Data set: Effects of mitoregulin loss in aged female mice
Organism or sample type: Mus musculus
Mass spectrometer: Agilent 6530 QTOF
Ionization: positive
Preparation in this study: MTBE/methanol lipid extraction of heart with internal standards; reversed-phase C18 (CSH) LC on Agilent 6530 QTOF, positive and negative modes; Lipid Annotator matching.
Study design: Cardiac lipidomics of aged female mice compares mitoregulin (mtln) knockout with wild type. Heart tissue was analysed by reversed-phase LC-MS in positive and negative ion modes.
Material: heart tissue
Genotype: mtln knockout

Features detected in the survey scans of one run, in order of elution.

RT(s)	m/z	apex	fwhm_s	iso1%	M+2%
890	1076.994	6.7e3	9	80	68
890	1088.996	4.8e3	7	84	64
890	1103.012	4.7e3	7	76	71
890	873.790	3.4e3	13	-	-
890	806.575	3.2e3	31	-	-
891	1052.993	6.1e3	7	71	-
891	492.407	3.1e3	30	-	-
891	1023.920	3.1e3	6	-	-
891	811.626	2.7e3	9	-	-
891	812.641	2.1e3	9	-	-
891	1030.978	2.7e4	6	77	33
891	1044.992	2.6e4	6	72	31
891	908.873	2.2e4	6	63	29
891	1020.944	1.2e4	9	57	-
891	1005.960	9.1e3	11	46	-
891	937.884	4.5e3	4	-	-
891	979.941	4.3e3	4	-	-
891	1279.184	4.0e3	14	93	54
891	1244.153	1.8e3	15	80	-
892	1071.009	2.5e4	6	77	-
892	331.161	2.0e4	23	16	-
892	1038.959	8.5e3	10	61	-
892	1083.008	7.1e3	6	73	-
892	1064.983	5.9e3	9	66	-
892	883.788	3.2e3	10	-	-
892	252.229	2.8e3	22	-	-
892	1157.042	2.3e3	9	66	56
892	326.255	2.1e3	23	-	-
892	1126.055	2.1e3	7	-	-
893	1097.021	1.9e4	4	78	-
893	239.224	8.1e3	22	18	-
893	242.284	3.1e3	38	-	-
893	1183.064	2.1e3	6	77	40
893	835.802	1.9e3	6	-	-
894	922.869	6.8e3	6	-	-
894	1213.000	3.4e3	4	85	-
894	1109.022	2.1e3	13	73	-
894	861.829	1.9e3	3	-	-
894	970.916	2.4e4	4	65	-
894	1002.974	1.3e4	4	65	-
894	1000.937	1.1e4	5	79	-
894	948.899	1.1e4	5	-	-
894	923.853	5.6e3	4	-	-
894	213.190	2.9e3	21	-	-
894	515.428	2.4e3	19	49	-
894	529.445	1.9e3	18	51	-
894	1123.034	1.8e3	11	68	-
895	866.853	1.4e4	4	61	21
895	976.954	1.3e4	4	61	-
895	1028.992	1.1e4	4	69	-
895	1055.010	6.1e3	4	73	-
895	924.835	3.8e3	6	93	-
895	911.827	3.4e3	7	-	-
895	879.817	2.5e3	6	-	-
895	228.106	2.3e3	21	-	-
895	1106.032	2.1e3	4	-	-
896	288.291	2.1e4	36	-	-
896	1040.983	8.1e3	4	72	-
896	283.176	6.4e3	33	-	-
896	344.230	5.6e3	33	-	-
896	317.325	2.7e3	70	-	-
896	1099.031	6.7e3	9	-	-
896	318.149	6.6e3	23	-	-
896	964.927	6.5e3	7	-	-
896	937.901	5.8e3	3	-	-
896	1022.948	5.4e3	6	-	-
896	1033.983	5.0e3	11	-	-
896	256.176	4.7e3	36	-	-
896	1048.982	2.9e3	5	-	-
896	226.212	2.0e3	21	-	-
896	1111.033	2.0e3	9	75	-
897	239.149	1.5e4	36	-	-
899	998.931	4.3e3	5	-	-
899	227.206	4.1e3	21	20	-
899	1193.104	2.8e3	4	-	-
899	388.257	2.4e3	36	-	-
899	863.830	1.9e3	4	-	-
900	1167.077	4.8e3	4	-	-
900	927.839	2.7e3	8	-	-
900	1062.011	2.0e3	7	-	-
900	981.883	1.8e3	9	-	-
904	1034.026	2.0e3	4	-	-
905	922.899	2.5e3	5	-	-
906	256.179	5.7e3	4	-	-
906	970.894	2.9e3	11	67	-
906	1269.174	2.2e3	4	50	28
906	165.049	2.1e3	41	-	-
906	951.866	2.1e3	5	89	-
906	1285.158	2.0e3	5	-	-
906	196.128	1.8e3	73	-	-
906	288.290	2.2e4	153	-	-
906	304.132	4.3e3	68	-	-
906	1045.004	3.8e3	4	-	-
906	903.838	2.8e3	6	-	-
906	1071.025	2.8e3	5	82	-
906	317.324	2.7e3	154	-	-
906	967.877	2.6e3	8	-	-
906	875.796	2.5e3	18	-	-
906	1234.149	2.4e3	4	-	-
906	944.877	2.4e3	11	-	-
906	1193.121	2.0e3	6	90	-
907	1123.048	4.3e3	5	80	-
907	648.463	3.9e3	103	-	-
907	984.904	2.7e3	14	-	-
907	1097.035	2.7e3	5	77	-
907	955.879	2.1e3	8	-	-
907	980.887	2.0e3	9	-	-
907	1047.004	1.9e3	8	-	-
907	932.881	1.8e3	9	-	-
908	121.122	5.4e3	183	-	-
908	213.190	2.8e3	154	-	-
908	993.904	2.6e3	9	-	-
908	982.896	2.6e3	12	-	-
908	969.894	2.4e3	11	-	-
908	919.889	2.2e3	6	-	-
908	1207.135	1.8e3	5	70	-
908	1009.940	1.8e3	5	69	-
908	252.228	2.5e3	150	-	-
908	1111.048	1.9e3	6	70	-
908	1223.128	1.9e3	4	88	57
909	834.602	2.4e3	85	-	-
909	995.911	2.1e3	11	-	-
909	1329.240	2.1e3	4	110	-
909	1002.976	2.1e3	9	-	-
909	933.893	1.8e3	14	-	-
910	647.460	8.4e3	116	-	-
910	1345.234	7.3e3	4	101	57
910	211.193	7.2e3	154	-	-
910	765.578	4.6e3	153	33	-
910	1007.915	2.3e3	11	79	-
910	976.951	2.2e3	10	-	-
910	945.888	2.1e3	14	90	-
910	1019.917	1.9e3	11	-	-
911	240.152	2.5e3	80	-	-
911	1073.038	2.3e3	11	-	-
911	1021.933	1.9e3	14	80	92
911	1074.024	1.9e3	7	-	-
911	301.205	1.9e3	43	-	-
911	997.923	1.9e3	14	-	-
911	1125.056	5.5e3	5	87	-
911	1099.044	3.3e3	6	90	-
911	806.571	2.2e3	78	-	-
911	1209.145	2.1e3	7	90	-
912	1151.070	3.5e3	6	90	-
912	1009.922	2.1e3	14	69	-
912	959.906	1.9e3	12	-	-
912	1033.932	1.8e3	14	-	-
913	750.559	5.2e3	154	54	-
913	228.107	2.8e3	12	-	-
913	1139.072	1.9e3	6	84	-
914	1291.182	5.5e3	4	106	57
915	1223.156	1.8e3	8	-	-
916	1399.312	7.6e3	5	114	66
916	289.293	4.9e3	153	-	-
916	1153.084	4.3e3	5	82	-
916	1127.067	3.4e3	9	89	-
916	1101.050	1.9e3	10	79	56
916	1179.093	1.8e3	7	90	-
916	284.177	1.9e3	43	-	-
916	1179.105	1.8e3	6	89	-
917	388.255	2.6e3	155	-	-
918	172.883	2.9e3	150	-	-
920	1155.098	2.6e3	9	77	41
920	1359.242	2.3e3	5	98	55
921	1181.114	2.8e3	6	74	-
921	326.254	2.2e3	153	-	-
930	242.284	3.6e3	104	-	-
930	1505.354	2.1e3	5	115	72
936	1573.415	4.4e3	5	120	77
940	330.335	2.7e3	61	-	-
943	358.367	2.6e3	154	27	-
947	107.967	3.0e3	150	-	-
948	284.177	1.8e3	80	-	-
957	478.389	4.2e3	154	-	-
961	356.352	2.7e3	154	-	-
970	492.405	3.4e3	153	-	-
985	330.335	2.6e3	61	-	-
996	216.922	2.3e3	127	-	-
997	548.503	9.1e3	152	-	-
1007	228.105	3.4e3	138	-	-
1014	227.206	4.3e3	154	-	-
1018	549.507	3.6e3	152	-	-
1019	501.409	3.5e3	152	-	-
1021	316.321	9.7e3	153	-	-
1026	240.227	2.1e3	73	-	-
1031	515.424	3.8e3	151	-	-
1032	680.482	2.5e3	154	-	-
1034	330.336	2.7e3	33	-	-
1036	332.164	3.3e3	154	-	-
1039	529.441	2.5e3	152	-	-
1039	226.212	2.1e3	151	-	-
1039	331.160	2.0e4	154	-	-
1039	487.393	2.2e3	153	-	-
1043	225.209	1.3e4	155	-	-
1043	239.224	9.9e3	155	-	-
1043	391.285	4.5e3	153	31	-
1044	104.134	7.5e3	198	-	-
1045	266.243	2.1e3	142	-	-
1048	663.454	1.9e3	153	55	-
1052	228.105	3.2e3	8	21	-
